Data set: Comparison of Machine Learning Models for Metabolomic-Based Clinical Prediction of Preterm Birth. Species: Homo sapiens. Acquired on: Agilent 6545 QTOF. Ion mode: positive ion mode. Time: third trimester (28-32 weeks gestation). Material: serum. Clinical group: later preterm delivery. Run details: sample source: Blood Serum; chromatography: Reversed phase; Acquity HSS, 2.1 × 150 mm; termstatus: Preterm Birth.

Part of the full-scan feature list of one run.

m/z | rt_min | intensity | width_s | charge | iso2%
98.984 | 3.02 | 3.0e2 | 4 | - | -
231.121 | 3.03 | 4.6e2 | 3 | - | -
146.118 | 3.03 | 4.2e2 | 2 | - | -
194.117 | 3.03 | 3.6e2 | 6 | - | -
192.980 | 3.03 | 3.1e2 | 6 | - | -
173.078 | 3.04 | 6.0e2 | 6 | - | -
61.508 | 3.04 | 4.1e2 | 4 | - | -
287.109 | 3.04 | 4.1e2 | 7 | - | -
192.064 | 3.05 | 4.4e2 | 3 | - | -
111.968 | 3.05 | 3.9e2 | 9 | - | -
167.068 | 3.06 | 1.2e3 | 4 | - | -
176.074 | 3.06 | 8.0e2 | 5 | - | -
122.097 | 3.06 | 3.5e2 | 19 | - | -
257.099 | 3.06 | 8.8e2 | 11 | - | -
151.040 | 3.07 | 4.5e2 | 3 | - | -
130.527 | 3.07 | 4.0e2 | 3 | - | -
107.966 | 3.07 | 3.7e2 | 19 | - | -
130.007 | 3.07 | 3.3e2 | 2 | - | -
185.079 | 3.08 | 9.1e2 | 5 | - | -
376.233 | 3.08 | 5.3e2 | 3 | - | -
239.089 | 3.08 | 4.7e2 | 3 | - | -
279.132 | 3.09 | 3.9e2 | 9 | - | -
201.073 | 3.09 | 1.6e3 | 5 | - | -
144.102 | 3.09 | 5.0e2 | 3 | - | -
244.190 | 3.10 | 3.8e2 | 3 | - | -
132.101 | 3.10 | 2.7e2 | 3 | - | -
259.115 | 3.11 | 4.4e2 | 7 | - | -
109.041 | 3.12 | 5.1e2 | 3 | - | -
129.554 | 3.12 | 3.7e2 | 3 | - | -
110.060 | 3.12 | 3.4e2 | 3 | - | -
82.022 | 3.12 | 3.2e2 | 3 | - | -
106.942 | 3.12 | 2.9e2 | 3 | - | -
263.080 | 3.13 | 6.8e2 | 3 | - | -
133.052 | 3.14 | 3.5e2 | 2 | - | -
111.968 | 3.14 | 3.1e2 | 4 | - | -
194.078 | 3.14 | 3.0e2 | 3 | - | -
107.541 | 3.15 | 9.7e2 | 5 | - | -
224.090 | 3.15 | 8.7e2 | 9 | - | -
199.058 | 3.15 | 5.7e2 | 5 | - | -
224.128 | 3.15 | 3.9e2 | 3 | - | -
178.122 | 3.16 | 4.6e2 | 32 | - | -
194.118 | 3.16 | 4.1e2 | 8 | - | -
87.028 | 3.16 | 6.0e2 | 5 | - | -
332.206 | 3.17 | 6.6e2 | 3 | - | -
213.073 | 3.17 | 1.3e3 | 5 | - | -
227.139 | 3.17 | 9.5e2 | 3 | - | -
195.110 | 3.17 | 8.1e2 | 3 | - | -
242.099 | 3.17 | 5.1e2 | 6 | - | -
173.079 | 3.17 | 3.3e2 | 4 | - | -
91.006 | 3.18 | 3.5e2 | 9 | - | -
112.991 | 3.18 | 2.9e2 | 12 | - | -
193.084 | 3.19 | 3.8e2 | 2 | - | -
287.109 | 3.19 | 7.1e2 | 6 | - | -
106.942 | 3.19 | 2.8e2 | 2 | - | -
185.129 | 3.20 | 1.1e3 | 3 | - | -
146.118 | 3.20 | 6.8e2 | 3 | - | -
100.112 | 3.20 | 7.1e2 | 6 | - | -
176.128 | 3.20 | 4.0e2 | 5 | - | -
380.254 | 3.21 | 3.6e2 | 3 | - | -
319.162 | 3.22 | 1.2e3 | 16 | - | -
239.031 | 3.22 | 2.9e2 | 2 | - | -
111.968 | 3.22 | 3.1e2 | 11 | - | -
208.095 | 3.23 | 1.6e3 | 10 | - | -
259.115 | 3.24 | 3.3e2 | 6 | - | -
165.053 | 3.24 | 3.2e2 | 1 | - | -
268.115 | 3.25 | 1.7e3 | 5 | - | -
215.089 | 3.25 | 1.3e3 | 3 | - | -
261.122 | 3.25 | 1.3e3 | 8 | - | -
143.071 | 3.25 | 4.5e2 | 4 | - | -
323.157 | 3.25 | 8.8e2 | 11 | - | -
104.008 | 3.25 | 8.1e2 | 162 | - | -
165.112 | 3.25 | 5.9e2 | 3 | - | -
183.099 | 3.25 | 4.6e2 | 3 | - | -
121.029 | 3.25 | 3.4e2 | 2 | - | -
276.143 | 3.26 | 3.4e2 | 3 | - | -
106.942 | 3.26 | 3.0e2 | 1 | - | -
102.033 | 3.26 | 2.9e2 | 2 | - | -
472.683 | 3.26 | 2.8e2 | 2 | - | -
404.215 | 3.26 | 1.7e3 | 3 | 1 | -
257.099 | 3.26 | 1.7e3 | 4 | - | -
303.141 | 3.26 | 1.1e3 | 6 | - | -
237.084 | 3.26 | 7.1e2 | 4 | - | -
220.146 | 3.26 | 7.1e2 | 4 | - | -
140.107 | 3.27 | 1.3e3 | 3 | - | -
491.655 | 3.27 | 4.9e2 | 3 | - | -
335.157 | 3.27 | 4.2e2 | 4 | - | -
185.115 | 3.27 | 1.3e3 | 3 | - | -
395.178 | 3.27 | 3.5e2 | 3 | - | -
189.076 | 3.28 | 6.5e2 | 4 | - | -
283.165 | 3.28 | 5.9e2 | 10 | - | -
164.069 | 3.28 | 5.1e2 | 8 | - | -
302.129 | 3.28 | 3.9e2 | 3 | - | -
98.984 | 3.29 | 2.9e2 | 3 | - | -
250.105 | 3.30 | 1.0e3 | 4 | - | -
243.120 | 3.30 | 4.2e2 | 7 | - | -
107.966 | 3.30 | 3.9e2 | 15 | - | -
152.107 | 3.31 | 4.2e2 | 4 | - | -
191.093 | 3.31 | 3.9e2 | 3 | - | -
582.297 | 3.32 | 4.6e2 | 4 | - | -
199.058 | 3.32 | 6.6e2 | 7 | - | -
